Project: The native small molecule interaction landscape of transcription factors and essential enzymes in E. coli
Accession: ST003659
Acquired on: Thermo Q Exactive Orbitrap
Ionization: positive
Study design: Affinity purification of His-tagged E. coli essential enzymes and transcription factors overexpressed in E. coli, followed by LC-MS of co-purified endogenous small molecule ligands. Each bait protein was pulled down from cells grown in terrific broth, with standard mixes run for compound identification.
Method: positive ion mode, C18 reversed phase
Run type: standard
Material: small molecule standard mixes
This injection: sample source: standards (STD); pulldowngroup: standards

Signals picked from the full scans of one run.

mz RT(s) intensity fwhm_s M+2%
182.096 531 4.6e4 15 -
563.552 532 3.5e5 17 -
401.343 532 5.3e4 11 -
465.431 532 4.9e4 5 -
696.687 534 7.5e4 5 -
369.300 534 4.8e4 24 -
701.642 535 1.0e5 12 -
549.536 535 7.1e4 5 -
709.541 535 6.4e4 13 -
442.301 535 5.8e4 32 -
649.649 535 5.3e4 7 -
647.670 535 5.2e4 19 -
224.986 535 4.5e4 8 -
336.967 535 4.4e4 31 -
704.586 536 9.2e4 17 -
832.241 538 1.7e5 7 -
833.242 538 1.5e5 6 43
813.767 538 4.9e4 22 -
755.622 538 4.8e4 10 -
397.184 538 4.4e4 13 -
772.274 539 1.1e5 6 -
362.926 539 1.1e5 21 -
624.643 539 5.1e4 5 -
413.324 539 5.0e4 18 -
459.305 539 3.8e4 5 -
609.604 540 5.7e4 5 -
596.610 540 5.5e4 6 -
561.487 540 5.4e4 17 -
355.070 540 5.0e4 11 -
291.194 540 4.4e4 22 -
573.533 541 2.9e5 8 -
253.252 541 4.2e4 4 -
271.227 544 4.1e4 12 -
816.619 544 6.4e4 7 -
302.144 544 5.9e4 41 -
821.575 544 5.6e4 4 -
847.940 544 4.5e4 12 -
377.326 544 3.9e4 9 -
671.565 546 7.0e4 13 -
571.461 546 5.1e4 9 -
